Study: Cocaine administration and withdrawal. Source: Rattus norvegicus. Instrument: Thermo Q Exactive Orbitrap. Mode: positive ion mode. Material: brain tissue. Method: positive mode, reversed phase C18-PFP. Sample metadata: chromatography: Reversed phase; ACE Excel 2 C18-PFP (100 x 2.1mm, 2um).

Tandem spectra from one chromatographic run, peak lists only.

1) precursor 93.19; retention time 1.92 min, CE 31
57.17 = 12, 75.05 = 100

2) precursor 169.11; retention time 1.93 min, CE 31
107.12 = 10, 109.11 = 4, 122.19 = 4, 123.15 = 17, 137.01 = 21, 140.22 = 5, 141.14 = 37, 150.38 = 17, 151.12 = 100, 152.17 = 7

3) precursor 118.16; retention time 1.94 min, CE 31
72.14 = 100

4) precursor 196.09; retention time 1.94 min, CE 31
89.07 = 9, 121.06 = 100, 133.10 = 8, 140.24 = 5, 164.00 = 59, 168.08 = 92, 169.17 = 6, 177.07 = 4, 178.15 = 4, 181.07 = 11, 196.14 = 4

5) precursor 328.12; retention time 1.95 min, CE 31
310.14 = 100

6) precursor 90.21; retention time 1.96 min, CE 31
61.45 = 34, 62.18 = 49, 72.11 = 100

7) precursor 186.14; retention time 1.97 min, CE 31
95.18 = 5, 104.14 = 5, 110.09 = 51, 111.10 = 7, 120.03 = 5, 123.13 = 28, 125.08 = 7, 126.16 = 11, 127.19 = 3, 138.13 = 4, 139.09 = 17, 140.14 = 16, 141.03 = 4, 141.99 = 4, 143.09 = 10, 149.16 = 8, 150.35 = 3, 151.12 = 15, 153.15 = 5, 154.08 = 4, 157.06 = 20, 158.19 = 6, 159.09 = 3, 167.10 = 88, 168.27 = 58, 169.06 = 100, 170.13 = 44

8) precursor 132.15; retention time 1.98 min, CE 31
86.15 = 100

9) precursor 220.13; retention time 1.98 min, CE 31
90.08 = 40, 116.09 = 5, 174.20 = 4, 184.09 = 23, 202.08 = 100

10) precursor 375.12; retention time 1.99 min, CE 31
340.12 = 67, 357.26 = 22, 358.05 = 100

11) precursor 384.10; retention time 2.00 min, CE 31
252.12 = 100, 253.10 = 3

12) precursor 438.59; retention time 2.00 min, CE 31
137.14 = 8, 196.05 = 11, 223.23 = 11, 276.06 = 22, 292.17 = 7, 309.07 = 27, 341.30 = 13, 354.26 = 8, 362.89 = 13, 366.20 = 10, 373.42 = 19, 376.03 = 7, 378.08 = 8, 379.24 = 12, 385.15 = 7, 392.18 = 8, 394.24 = 8, 395.24 = 12, 396.30 = 9, 401.48 = 12, 405.68 = 8, 410.00 = 19, 411.26 = 9, 419.97 = 40, 421.12 = 100, 429.45 = 15, 430.30 = 7, 431.76 = 8

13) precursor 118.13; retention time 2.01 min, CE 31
72.10 = 100

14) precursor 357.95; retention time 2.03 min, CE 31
154.18 = 5, 196.16 = 100, 340.10 = 8

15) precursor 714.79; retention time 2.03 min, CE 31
356.05 = 13, 357.44 = 19, 358.15 = 100, 465.48 = 9, 505.01 = 16, 519.81 = 16, 550.86 = 14, 551.97 = 20, 603.41 = 24, 608.17 = 11, 622.36 = 27, 634.78 = 17, 638.75 = 10, 642.27 = 21, 665.57 = 21, 672.82 = 14, 677.00 = 14, 677.66 = 8, 680.72 = 11, 682.45 = 29, 687.74 = 12, 692.43 = 32, 693.30 = 82, 695.34 = 67, 697.39 = 9, 698.27 = 15, 701.68 = 20, 704.86 = 40

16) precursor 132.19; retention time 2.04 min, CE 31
86.11 = 100

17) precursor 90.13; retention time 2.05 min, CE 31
60.70 = 7, 61.51 = 30, 62.21 = 47, 72.15 = 100

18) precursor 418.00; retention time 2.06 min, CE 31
400.06 = 100

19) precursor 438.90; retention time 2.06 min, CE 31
135.15 = 4, 152.19 = 28, 223.10 = 100, 224.21 = 12

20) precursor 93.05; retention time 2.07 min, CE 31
57.15 = 10, 75.12 = 100, 77.14 = 4

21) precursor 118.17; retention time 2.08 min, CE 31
72.15 = 100

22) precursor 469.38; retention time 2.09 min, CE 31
157.13 = 70, 158.09 = 7, 185.07 = 100, 186.05 = 9, 207.16 = 3, 235.48 = 3, 256.01 = 14, 271.15 = 5, 391.12 = 5, 422.98 = 10, 442.29 = 4, 448.06 = 11, 450.18 = 12, 451.36 = 18, 453.94 = 13

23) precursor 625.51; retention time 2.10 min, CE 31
185.01 = 4, 256.13 = 8, 275.27 = 7, 374.15 = 5, 391.14 = 7, 419.07 = 10, 420.18 = 4, 485.85 = 5, 503.53 = 64, 504.45 = 11, 532.16 = 6, 540.25 = 16, 558.13 = 7, 559.29 = 6, 563.18 = 5, 564.02 = 100, 572.04 = 21, 573.12 = 3, 579.52 = 8, 600.77 = 5, 601.73 = 7, 602.96 = 3, 607.57 = 25, 608.52 = 4, 609.90 = 6, 610.79 = 4, 613.36 = 7, 614.07 = 4

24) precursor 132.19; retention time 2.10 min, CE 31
86.23 = 100

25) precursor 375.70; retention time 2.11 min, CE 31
136.17 = 9, 157.09 = 100, 158.25 = 6, 185.03 = 83, 186.12 = 9, 207.13 = 31, 208.32 = 5, 235.03 = 48, 235.96 = 7, 242.11 = 44, 252.75 = 27, 256.03 = 6, 271.25 = 14, 280.27 = 21, 304.39 = 8, 320.24 = 4, 330.59 = 11, 334.93 = 20, 336.47 = 27, 340.15 = 40, 341.25 = 7, 342.98 = 8, 348.09 = 5, 357.39 = 29, 358.10 = 88, 359.14 = 8, 361.17 = 7, 364.71 = 11

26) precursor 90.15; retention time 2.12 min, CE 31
57.96 = 4, 60.48 = 3, 61.08 = 14, 61.91 = 62, 72.14 = 100

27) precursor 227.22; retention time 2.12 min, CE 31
100.15 = 7, 209.16 = 100

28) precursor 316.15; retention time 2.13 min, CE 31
270.11 = 100, 271.11 = 15

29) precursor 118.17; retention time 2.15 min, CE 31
72.15 = 100

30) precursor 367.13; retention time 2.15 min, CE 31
229.12 = 12, 271.16 = 4, 331.17 = 12, 349.11 = 100

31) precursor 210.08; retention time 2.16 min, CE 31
191.16 = 35, 192.15 = 100, 193.12 = 49

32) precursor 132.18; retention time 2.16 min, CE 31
86.11 = 100

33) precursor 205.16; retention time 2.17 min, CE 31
188.12 = 100

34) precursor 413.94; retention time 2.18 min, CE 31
146.10 = 3, 188.08 = 31, 191.11 = 5, 192.16 = 18, 193.16 = 8, 205.12 = 94, 210.09 = 100

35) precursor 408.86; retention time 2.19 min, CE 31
188.11 = 26, 205.20 = 100

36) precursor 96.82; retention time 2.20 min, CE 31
55.13 = 100, 69.46 = 74

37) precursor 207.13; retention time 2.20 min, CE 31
189.07 = 100, 190.10 = 14

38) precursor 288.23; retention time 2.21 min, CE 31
85.08 = 55, 86.18 = 3, 126.40 = 10, 127.02 = 34, 144.26 = 6, 145.04 = 40, 186.26 = 3, 227.22 = 7, 229.05 = 100, 230.14 = 8, 243.01 = 9

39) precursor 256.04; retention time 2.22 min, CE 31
239.10 = 100

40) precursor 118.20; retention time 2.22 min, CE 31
72.10 = 100

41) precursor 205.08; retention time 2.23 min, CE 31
188.19 = 100

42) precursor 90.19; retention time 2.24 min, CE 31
60.71 = 6, 61.35 = 14, 62.03 = 63, 72.11 = 100, 73.11 = 4

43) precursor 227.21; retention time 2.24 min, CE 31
100.18 = 6, 209.16 = 100

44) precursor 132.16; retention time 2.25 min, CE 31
86.26 = 100

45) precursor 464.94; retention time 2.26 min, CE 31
161.13 = 4, 189.02 = 12, 286.18 = 4, 317.23 = 5, 391.49 = 4, 395.31 = 6, 395.95 = 5, 400.57 = 4, 409.38 = 6, 438.28 = 6, 444.21 = 100, 446.41 = 9, 447.23 = 6, 452.89 = 30

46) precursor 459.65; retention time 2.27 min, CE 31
156.18 = 68, 157.24 = 5, 226.19 = 3, 275.21 = 3, 341.22 = 5, 349.26 = 5, 358.48 = 6, 368.05 = 57, 368.76 = 6, 377.22 = 22, 395.27 = 9, 406.97 = 5, 410.76 = 3, 412.31 = 15, 413.35 = 9, 427.40 = 29, 438.38 = 9, 439.55 = 4, 441.50 = 4, 443.24 = 63, 444.89 = 6, 446.00 = 62, 446.69 = 7, 450.62 = 100

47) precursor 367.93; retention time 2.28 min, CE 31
236.03 = 6, 269.08 = 9, 303.80 = 9, 350.28 = 7, 353.43 = 100, 354.36 = 4

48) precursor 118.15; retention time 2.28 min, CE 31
72.15 = 100

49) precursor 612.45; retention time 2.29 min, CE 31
377.18 = 4, 451.28 = 3, 490.30 = 8, 508.28 = 8, 526.46 = 5, 549.47 = 3, 554.76 = 6, 556.47 = 4, 560.53 = 7, 563.66 = 3, 569.24 = 12, 574.76 = 100, 591.80 = 3, 594.44 = 10, 600.36 = 35, 601.17 = 5

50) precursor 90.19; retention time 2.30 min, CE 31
61.41 = 43, 62.16 = 47, 72.13 = 100

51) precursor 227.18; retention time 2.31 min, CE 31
100.15 = 7, 209.17 = 100
